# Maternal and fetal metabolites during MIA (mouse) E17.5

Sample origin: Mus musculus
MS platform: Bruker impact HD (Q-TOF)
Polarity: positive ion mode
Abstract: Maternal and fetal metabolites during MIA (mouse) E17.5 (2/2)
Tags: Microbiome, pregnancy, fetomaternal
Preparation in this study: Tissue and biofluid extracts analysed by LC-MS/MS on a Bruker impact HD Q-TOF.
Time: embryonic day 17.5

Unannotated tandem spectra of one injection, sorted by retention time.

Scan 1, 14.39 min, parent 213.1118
130.0875; 86.0 | 131.0925; 15.3 | 153.0851; 7.9 | 153.1336; 7.7 | 170.1942; 16.4 | 194.1498; 4.0 | 195.1299; 7.9 | 213.1144; 100.0

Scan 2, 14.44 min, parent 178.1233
104.0347; 4.3 | 109.0781; 7.1 | 119.0563; 11.1 | 133.9713; 5.5 | 135.0893; 5.5 | 154.9428; 5.3 | 178.1248; 100.0

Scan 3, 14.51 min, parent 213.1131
112.1232; 6.8 | 130.0877; 100.0 | 149.9424; 6.3 | 153.1684; 6.0 | 157.0896; 12.5 | 170.1887; 10.1 | 171.1945; 4.4 | 173.1070; 5.7 | 187.1248; 5.5 | 213.1112; 96.4

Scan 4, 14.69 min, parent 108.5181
85.0055; 37.3 | 87.0039; 38.8 | 97.0030; 100.0 | 98.0092; 59.7 | 100.0169; 29.9 | 106.0158; 46.3

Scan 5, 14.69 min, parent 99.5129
74.9369; 7.1 | 75.9319; 8.0 | 79.0009; 6.8 | 83.9975; 11.4 | 84.1140; 12.6 | 87.0052; 12.6 | 88.0056; 49.7 | 89.0029; 24.5 | 90.9469; 19.0 | 91.0077; 8.3 | 92.9476; 7.4 | 93.0038; 10.1 | 93.9524; 5.2 | 97.0099; 100.0 | 98.0004; 6.8

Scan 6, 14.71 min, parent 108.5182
77.9992; 32.1 | 79.0005; 20.0 | 85.0094; 21.2 | 86.9715; 12.1 | 87.0036; 85.4 | 88.8689; 24.2 | 89.0043; 18.2 | 91.9565; 13.3 | 95.0118; 20.6 | 96.0098; 100.0 | 96.9751; 9.7 | 97.0220; 18.2 | 97.9548; 24.2 | 98.0162; 66.7

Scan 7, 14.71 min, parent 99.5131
74.9367; 4.9 | 78.0023; 5.1 | 87.0061; 26.0 | 88.0053; 30.3 | 89.0035; 7.1 | 90.9484; 3.1 | 92.9464; 4.1 | 96.0100; 24.0 | 97.0103; 100.0 | 98.0072; 6.4

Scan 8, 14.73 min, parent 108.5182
82.9838; 8.1 | 86.0064; 17.0 | 87.0052; 62.3 | 88.0049; 14.2 | 90.9477; 11.5 | 93.0578; 10.6 | 95.0110; 26.8 | 96.0096; 100.0 | 98.0150; 43.8 | 99.9442; 9.2

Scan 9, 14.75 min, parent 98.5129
78.0030; 7.2 | 86.0080; 12.2 | 87.0046; 75.0 | 88.0034; 16.0 | 90.0066; 4.4 | 91.0237; 4.5 | 95.0122; 8.9 | 96.0103; 100.0 | 97.0110; 73.8

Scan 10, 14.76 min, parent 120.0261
74.9544; 35.3 | 78.9299; 30.4 | 85.0070; 32.3 | 86.9253; 18.6 | 86.9462; 18.6 | 102.0501; 32.3 | 103.0152; 30.4 | 106.9345; 20.6 | 108.0145; 100.0 | 111.9695; 18.6 | 113.9652; 50.0 | 114.9781; 30.4 | 116.9826; 33.3

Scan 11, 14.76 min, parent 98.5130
77.9999; 8.3 | 78.9934; 3.4 | 82.9952; 3.2 | 86.0056; 11.2 | 87.0047; 100.0 | 88.0072; 6.1 | 90.9473; 10.1 | 95.0103; 3.5 | 95.9706; 3.2 | 96.0096; 98.4 | 97.0091; 16.3

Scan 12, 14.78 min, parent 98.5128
77.9998; 3.3 | 86.0074; 5.3 | 87.0052; 100.0 | 88.0034; 5.1 | 88.9521; 3.2 | 90.9475; 3.3 | 95.0126; 7.2 | 96.0102; 93.8 | 97.0091; 11.9

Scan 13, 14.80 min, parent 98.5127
77.9982; 13.8 | 82.9992; 8.8 | 87.0048; 95.8 | 90.9509; 4.1 | 95.0125; 4.4 | 96.0095; 100.0 | 97.0102; 10.7

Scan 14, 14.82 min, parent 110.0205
78.0001; 13.8 | 86.0073; 8.1 | 87.0048; 100.0 | 95.0115; 5.7 | 96.0102; 64.9 | 98.0148; 12.2 | 99.0144; 39.5 | 99.9485; 6.2 | 105.0141; 4.3 | 107.0182; 3.0 | 110.0216; 3.9

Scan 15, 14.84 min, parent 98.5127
77.0028; 4.1 | 78.0003; 4.4 | 86.0067; 13.9 | 87.0049; 100.0 | 90.9473; 6.9 | 96.0099; 68.5 | 97.0113; 4.0

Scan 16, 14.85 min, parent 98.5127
78.0002; 12.4 | 86.0063; 12.3 | 87.0045; 100.0 | 88.0085; 3.7 | 90.9477; 4.6 | 95.0128; 10.7 | 96.0097; 97.2

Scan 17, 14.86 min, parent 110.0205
77.9991; 11.0 | 86.0069; 6.2 | 87.0050; 100.0 | 95.0129; 5.0 | 96.0099; 58.6 | 98.0163; 9.4 | 99.0138; 32.5 | 99.9487; 5.3 | 105.0147; 6.5

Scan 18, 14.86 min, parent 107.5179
82.9893; 16.0 | 84.9610; 4.8 | 86.0059; 100.0 | 87.0025; 15.2 | 89.9613; 8.0 | 95.0139; 14.4 | 96.0105; 10.8 | 97.9587; 11.2 | 104.0313; 4.4

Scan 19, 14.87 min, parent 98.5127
77.9991; 15.6 | 86.0060; 11.8 | 87.0049; 100.0 | 95.0126; 8.3 | 96.0097; 81.5 | 97.0119; 5.0

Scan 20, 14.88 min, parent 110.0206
77.9994; 13.5 | 86.0075; 7.7 | 87.0047; 100.0 | 95.0127; 6.9 | 96.0101; 68.7 | 97.0109; 4.7 | 98.0146; 8.3 | 99.0140; 33.9 | 99.9489; 5.3 | 105.0147; 5.6 | 108.0173; 3.8 | 110.0205; 5.0

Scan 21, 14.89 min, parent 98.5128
78.0002; 12.0 | 86.0064; 7.1 | 87.0052; 90.3 | 90.9491; 6.9 | 95.0136; 7.9 | 96.0098; 100.0

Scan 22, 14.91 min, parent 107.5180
86.0062; 48.5 | 87.0058; 54.4 | 93.0213; 83.8 | 95.0124; 100.0 | 96.0090; 60.3 | 97.0158; 50.0 | 97.9496; 33.8 | 98.0165; 85.3

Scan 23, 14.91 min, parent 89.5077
77.9993; 7.7 | 86.0070; 11.1 | 87.0048; 100.0

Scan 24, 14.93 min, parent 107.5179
84.0492; 15.6 | 86.0077; 85.7 | 87.0037; 14.3 | 88.9551; 15.6 | 93.0228; 100.0 | 95.0138; 91.2 | 97.9527; 34.0 | 104.0060; 23.8 | 104.9520; 11.6

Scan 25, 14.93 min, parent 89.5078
77.9993; 7.4 | 86.0072; 14.0 | 87.0049; 100.0

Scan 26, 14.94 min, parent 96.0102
77.0018; 5.9 | 77.9995; 15.3 | 85.0074; 5.0 | 86.0073; 32.1 | 87.0052; 100.0 | 88.9526; 3.9 | 90.9479; 12.9 | 96.0106; 50.1

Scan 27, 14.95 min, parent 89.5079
77.9995; 10.4 | 86.0080; 5.7 | 87.0051; 100.0

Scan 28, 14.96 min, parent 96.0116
77.0013; 5.0 | 77.9998; 11.4 | 86.0076; 28.9 | 87.0054; 100.0 | 88.9538; 3.2 | 90.9488; 5.8 | 96.0107; 32.3

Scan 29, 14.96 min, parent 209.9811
84.0806; 10.4 | 84.9595; 100.0 | 102.9738; 11.2 | 113.9615; 10.4 | 120.9843; 22.4 | 125.9871; 42.2 | 126.9585; 12.7 | 128.9571; 12.7 | 128.9891; 11.6 | 143.9984; 50.7 | 145.9675; 12.7 | 162.0093; 16.0 | 166.9857; 21.3 | 168.9249; 13.8 | 170.9057; 14.2 | 180.9077; 19.4 | 188.9204; 11.2 | 207.9628; 18.7

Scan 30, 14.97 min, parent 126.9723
78.9594; 6.4 | 84.0197; 8.3 | 84.9604; 100.0 | 85.0076; 4.7 | 86.9537; 6.8 | 88.0291; 7.5 | 90.9483; 7.5 | 101.9458; 5.5 | 102.9467; 13.2 | 102.9716; 19.4 | 108.9578; 6.5 | 115.9436; 27.0 | 115.9655; 8.5 | 116.9711; 27.9 | 118.9663; 12.7 | 120.9585; 6.4 | 125.0840; 8.6 | 126.9699; 5.9
